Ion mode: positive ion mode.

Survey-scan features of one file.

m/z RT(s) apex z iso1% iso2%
420.287 389 3.5e4 1 22 -
491.310 389 2.3e4 2 64 -
474.228 389 2.1e4 - - -
717.943 389 1.8e4 2 79 -
230.638 389 1.3e4 - - -
251.152 389 1.2e4 - - -
449.785 389 1.0e4 - - -
395.255 389 9.8e3 1 22 -
870.491 389 9.7e3 1 39 -
897.552 389 8.2e3 1 52 -
477.781 389 6.9e3 - - -
456.218 389 3.3e4 - - -
417.236 389 2.7e4 - - -
364.260 389 1.8e4 - - -
257.601 389 1.3e4 2 25 -
476.748 389 1.2e4 - - -
494.216 389 1.2e4 - - -
451.212 389 1.1e4 1 17 -
460.498 389 9.0e3 - - -
507.284 389 8.0e3 - - -
544.576 389 4.9e4 - - -
485.263 389 4.2e4 - - -
260.658 389 2.6e4 - - -
322.632 389 1.2e4 - - -
623.298 389 9.1e3 1 31 -
247.630 390 1.1e4 2 31 -
506.278 390 1.7e4 - - -
629.314 390 1.7e4 - - -
530.323 390 1.6e4 1 35 -
539.243 390 1.1e4 - - -
502.304 390 8.9e4 1 19 -
525.300 390 1.8e4 - - -
279.093 391 5.7e4 1 17 -
321.210 391 2.2e4 - - -
255.942 391 8.0e3 - - -
259.638 391 7.1e4 - - -
414.358 391 1.2e4 1 23 -
562.244 391 1.0e4 1 27 -
548.375 391 7.7e3 1 34 -
572.369 391 9.7e4 1 25 4
594.351 391 4.4e4 1 27 7
305.662 391 1.4e4 2 37 -
300.994 392 8.5e3 - - -
519.258 392 7.8e3 - - -
428.334 392 7.1e3 - - -
510.355 392 3.7e4 1 22 -
468.307 392 1.5e4 1 20 -
300.990 392 8.2e3 - - -
498.230 393 7.3e3 - - -
342.336 393 8.1e3 - - -
399.177 393 8.6e3 - - -
452.371 393 2.4e4 1 27 6
411.093 393 1.6e4 1 35 24
546.279 394 8.5e3 - - -
574.312 394 7.4e3 - - -
637.264 395 7.0e3 1 24 -
512.309 396 8.1e3 2 53 -
358.367 396 3.5e4 1 22 5
414.358 396 2.1e4 1 25 10
292.300 397 2.6e4 1 21 -
482.233 397 1.9e4 - - -
565.256 397 9.9e3 1 28 -
310.309 397 9.9e3 1 21 -
446.302 397 8.9e3 1 23 -
965.564 397 7.7e3 1 50 24
244.146 397 7.1e3 1 24 -
502.266 397 9.1e4 1 19 -
464.703 397 4.9e4 1 26 -
483.288 397 3.4e4 2 56 -
464.814 397 3.3e4 1 41 -
725.555 397 1.5e4 1 40 18
441.208 397 1.4e4 1 21 -
520.233 397 1.0e4 1 44 56
808.580 397 8.8e3 1 42 -
530.358 397 3.5e4 1 24 -
443.248 397 1.8e4 - - -
243.647 397 1.8e4 - - -
780.528 398 7.2e3 - - -
570.353 398 6.3e4 1 23 -
273.663 398 1.8e4 - - -
528.342 398 1.2e4 - - -
293.665 398 2.1e4 2 30 -
368.352 398 2.1e4 - - -
369.352 399 1.0e4 1 25 -
450.299 399 1.7e4 1 19 -
490.287 399 1.2e4 - - -
253.633 399 1.3e4 - - -
463.215 399 6.7e3 - - -
736.482 400 7.9e3 1 39 -
274.656 401 1.7e4 - - -
506.327 402 1.5e4 1 26 -
692.457 402 7.3e3 1 37 -
350.325 402 3.2e4 1 18 -
305.269 402 3.0e4 1 18 4
371.272 402 3.9e4 1 21 -
349.294 402 1.9e4 - - -
151.096 402 8.4e3 - - -
394.352 402 7.7e3 1 28 -
251.636 403 4.6e4 1 10 -
228.233 403 1.4e4 - - -
464.703 403 7.8e3 - - -
474.294 404 1.0e4 1 34 -
245.635 404 1.1e4 2 34 -
634.448 404 8.1e3 1 35 -
506.356 404 1.1e4 - - -
167.012 406 8.0e3 - - -
494.324 406 3.1e4 1 22 -
142.977 406 2.0e4 - - -
590.425 406 8.9e3 1 29 -
143.996 406 1.1e4 - - -
546.397 407 8.2e3 1 31 -
536.369 407 2.8e4 - - -
490.331 408 6.0e4 1 22 4
184.002 408 7.6e3 - - -
512.300 408 6.7e3 1 28 -
125.985 408 9.9e4 - - -
110.008 409 1.2e4 - - -
360.361 409 9.4e3 1 28 -
428.584 410 3.5e4 1 10 -
450.354 410 2.1e4 - - -
474.294 411 1.8e4 1 29 -
447.215 411 7.5e3 1 22 -
452.530 411 7.1e3 - - -
324.289 411 8.7e3 - - -
346.271 411 7.3e3 - - -
260.641 412 3.9e4 2 30 -
520.273 412 2.1e4 1 21 -
504.305 413 5.0e4 1 22 -
477.228 413 1.5e4 - - -
482.546 413 1.0e4 - - -
476.371 413 6.9e3 - - -
194.153 413 1.1e4 - - -
621.433 413 7.9e3 - - -
125.087 414 6.9e3 - - -
546.353 414 4.5e4 1 23 -
281.662 414 2.9e4 - - -
608.320 414 6.8e3 1 37 -
104.107 415 2.8e4 1 6 -
184.072 415 7.5e3 - - -
312.362 415 6.7e3 - - -
400.378 415 1.7e4 1 24 -
115.964 415 9.1e3 - - -
184.003 416 6.7e3 - - -
625.393 416 6.9e3 - - -
478.329 417 2.2e4 1 24 -
480.404 418 1.2e4 1 29 -
309.203 418 1.2e4 - - -
125.085 418 7.9e3 - - -
225.911 418 1.1e4 - - -
399.770 418 7.4e3 - - -
508.342 419 1.4e4 1 22 -
367.319 419 9.0e3 - - -
441.191 419 7.4e3 - - -
285.241 420 1.5e4 1 19 -
782.567 420 7.6e4 - - -
808.579 420 3.2e4 1 41 -
780.548 420 1.5e4 1 44 -
448.288 420 1.4e4 - - -
804.550 420 1.0e4 1 33 -
867.537 420 9.2e3 1 46 -
588.258 420 7.9e3 - - -
725.555 420 7.4e4 1 34 13
572.367 420 1.8e4 1 29 -
500.239 420 1.2e4 - - -
411.764 420 6.8e3 2 37 -
279.093 421 5.3e4 - - -
338.340 421 1.1e4 - - -
566.277 421 2.5e4 1 25 6
550.387 421 1.8e4 1 27 -
529.256 421 9.5e3 2 45 -
583.265 421 7.9e3 1 32 -
482.834 421 9.1e4 - - -
461.265 421 5.1e4 1 20 6
483.837 421 5.0e4 - - -
963.638 421 4.7e4 1 46 13
538.245 421 3.6e4 1 27 38
504.533 421 3.4e4 - - -
269.643 421 3.1e4 2 28 -
464.532 421 2.7e4 - - -
484.002 421 2.2e4 - - -
273.163 421 1.8e4 - - -
520.773 421 1.2e4 1 19 -
760.930 421 1.1e4 2 78 -
512.283 421 9.9e3 2 67 -
486.672 421 7.0e3 - - -
302.614 421 6.7e3 - - -
310.311 422 4.7e4 1 20 -
421.270 422 2.7e4 - - -
518.253 422 1.8e4 1 21 -
985.610 422 1.8e4 1 63 29
261.653 422 1.7e4 2 27 -
493.808 422 1.3e4 - - -
252.653 422 8.7e3 - - -
940.529 422 8.5e3 1 47 26
459.217 422 7.7e3 - - -
526.028 422 1.8e4 - - -
514.333 422 1.5e4 2 72 -
273.670 422 1.1e4 2 46 -
531.309 422 9.7e3 2 54 -
442.388 422 8.0e3 1 28 -
524.789 423 9.4e4 1 37 -
524.902 423 7.1e4 - - -
525.906 423 4.0e4 - - -
646.276 423 2.0e4 1 44 18
627.466 423 6.7e3 1 35 -
562.328 423 9.6e4 1 22 8
546.593 423 8.6e4 1 7 -
487.282 423 6.9e4 - - -
506.361 423 3.5e4 1 26 -
546.777 423 2.1e4 - - -
282.673 423 1.8e4 2 30 -
184.073 423 1.3e4 - - -
541.293 423 9.0e3 2 46 -
294.190 423 7.4e3 2 48 -
543.347 423 3.3e4 2 57 -
631.329 423 2.4e4 1 27 -
530.378 423 1.1e4 - - -
294.185 423 7.9e3 2 45 -
608.323 424 4.1e4 1 28 6
290.665 424 2.3e4 2 28 -
592.346 424 6.7e3 1 40 24
323.640 424 9.7e3 2 37 -
625.316 424 9.2e3 - - -
600.400 424 7.1e3 1 34 -
570.470 425 7.6e3 1 32 -
225.911 426 9.0e3 - - -
273.646 427 2.0e4 2 28 -
503.243 427 1.3e4 - - -
530.321 428 5.2e4 - - -
273.650 428 2.1e4 2 27 -
367.320 428 2.0e4 1 25 -
508.569 428 1.4e4 - - -
403.283 428 2.1e4 - - -
221.120 428 7.4e3 2 27 -
572.368 428 7.8e4 1 25 4
425.266 428 3.9e4 1 24 -
311.257 428 1.5e4 1 22 -
413.220 428 1.1e4 1 27 -
237.219 428 1.0e4 - - -
329.267 428 9.5e3 - - -
294.670 429 3.1e4 2 32 -
550.627 429 1.3e4 - - -
184.111 429 1.0e4 2 23 -
634.341 429 7.0e3 1 36 -
784.584 429 6.7e3 - - -
450.305 429 7.9e3 - - -
625.390 429 7.4e3 - - -
125.084 430 9.2e3 - - -
371.264 430 1.3e4 2 39 -
143.958 430 7.6e3 - - -
217.104 430 7.2e3 - - -
341.179 432 1.9e4 1 20 -
867.539 432 1.1e4 1 44 -
781.552 432 9.0e3 - - -
285.221 432 8.6e3 1 20 -
754.538 432 6.9e3 - - -
567.270 433 7.7e3 - - -
522.248 433 3.2e4 1 26 43
253.652 433 1.8e4 - - -
502.261 433 1.0e4 1 17 -
506.295 433 8.4e3 - - -
504.280 433 9.4e4 1 20 -
485.305 433 8.6e4 2 48 -
461.234 433 6.9e4 1 18 -
488.534 433 2.8e4 - - -
969.593 433 2.4e4 1 50 28
450.332 433 1.8e4 1 20 -
484.250 433 1.8e4 - - -
477.313 433 1.5e4 2 51 -
534.302 433 1.1e4 1 34 -
470.679 433 7.0e3 - - -
953.620 433 7.0e3 1 64 -
467.830 433 6.0e4 - - -
445.269 433 4.5e4 1 21 11
312.327 433 3.0e4 1 20 -
448.318 433 2.8e4 - - -
467.941 433 2.2e4 - - -
392.292 433 1.7e4 1 22 -
931.646 433 1.7e4 1 44 19
456.622 433 1.0e4 - - -
478.326 433 9.1e3 - - -
469.113 433 8.9e3 - - -
423.286 433 8.5e3 - - -
471.836 433 6.9e3 - - -
987.565 433 6.6e3 1 51 69
265.166 434 1.0e4 - - -
261.646 434 1.0e4 - - -
282.143 434 7.6e3 - - -
768.569 434 7.8e3 - - -
812.608 434 6.7e3 - - -
508.373 434 8.8e4 1 21 -
530.359 434 2.8e4 1 23 -
828.538 435 8.6e3 - - -
274.673 435 7.8e3 - - -
532.378 435 9.5e4 1 23 -
379.284 435 2.5e4 1 23 -
209.120 435 8.3e3 2 40 -
282.635 435 1.9e4 - - -
401.266 435 1.5e4 1 24 -
341.304 436 3.3e4 - - -
485.111 436 1.8e4 1 40 28
564.261 436 1.7e4 - - -
548.295 436 6.0e4 1 20 -
279.233 437 2.8e4 1 19 -
342.307 437 6.9e3 - - -
217.107 438 7.1e3 - - -
197.172 438 1.7e4 - - -
142.982 438 7.9e3 - - -
514.328 439 4.5e4 1 25 -
492.572 439 1.7e4 - - -
492.567 439 1.7e4 - - -
443.256 439 1.3e4 - - -
265.650 439 1.0e4 - - -
337.273 440 3.6e4 1 22 -
263.237 440 3.5e4 1 17 -
377.265 440 3.3e4 1 20 -
197.120 440 2.7e4 2 25 -
245.227 440 1.9e4 - - -
355.284 440 1.7e4 1 29 -
439.236 440 1.6e4 1 31 8
548.406 440 7.6e3 - - -
536.405 440 8.3e3 - - -
326.305 441 1.0e4 - - -
428.335 443 6.8e3 - - -
184.986 443 8.7e3 - - -
217.104 444 8.0e3 - - -
735.418 444 1.5e4 1 42 13
371.264 444 1.3e4 - - -
496.341 444 8.6e3 1 19 -
552.330 445 1.1e4 - - -
373.214 447 9.0e4 1 19 -
311.236 447 6.9e4 1 20 -
385.167 447 6.2e4 1 23 35
351.219 447 2.3e4 1 32 16
293.226 447 1.4e4 1 26 -
329.574 447 1.3e4 - - -
832.579 447 1.2e4 - - -
383.167 447 1.0e4 1 26 -
435.180 447 8.2e3 - - -
518.361 448 2.9e4 1 27 8
480.346 448 2.4e4 1 22 -
679.414 449 7.7e3 1 41 -
217.107 450 6.8e3 - - -
256.263 450 1.9e4 1 17 -
125.086 450 1.1e4 - - -
280.095 450 9.0e3 - - -
310.309 450 8.8e3 - - -
77.037 450 6.6e3 - - -
427.300 451 7.5e3 - - -
343.286 452 1.6e4 - - -
494.320 452 7.1e3 - - -
237.222 452 6.0e4 1 18 -
219.210 452 1.9e4 1 17 -
311.152 452 1.7e4 1 25 39
352.177 452 1.5e4 1 23 39
484.437 452 1.1e4 1 30 -
255.232 452 7.7e3 - - -
510.452 452 1.5e4 1 31 -
735.670 453 1.9e4 - - -
742.776 453 9.2e3 - - -
796.549 453 7.2e3 1 41 -
455.181 453 3.1e4 1 23 -
368.201 453 2.6e4 2 50 -
714.741 453 2.4e4 1 11 -
377.185 453 2.0e4 2 47 -
159.076 453 1.9e4 - - -
473.412 453 1.9e4 - - -
804.397 453 1.1e4 1 46 -
753.359 453 1.0e4 1 43 -
325.138 453 1.0e4 1 17 -
378.186 453 8.8e3 2 43 -
720.043 454 8.7e4 1 51 -
529.250 454 7.0e3 - - -
738.399 454 1.5e4 1 30 -
741.403 454 9.4e4 - - -
411.182 454 8.4e3 - - -
327.216 455 2.6e4 1 34 -
306.572 455 1.6e4 - - -
259.170 455 1.5e4 - - -
603.533 455 1.1e4 1 41 -
217.158 455 9.8e3 - - -
223.170 455 7.6e3 - - -
305.563 455 6.0e4 - - -
221.154 455 5.5e4 1 13 -
758.567 455 5.4e4 - - -
235.169 455 3.1e4 1 19 -
270.279 455 2.7e4 1 20 -
118.065 455 2.6e4 - - -
733.380 455 1.9e4 1 52 -
207.138 455 1.7e4 1 12 -
669.415 455 1.7e4 1 37 9
732.553 455 1.5e4 - - -
746.599 455 1.4e4 - - -
687.387 455 1.4e4 1 47 45
779.534 455 1.1e4 - - -
605.548 455 1.0e4 1 40 -
627.533 455 9.7e3 1 39 -
245.224 455 9.3e3 - - -
740.557 455 8.8e3 - - -
203.178 455 8.5e3 - - -
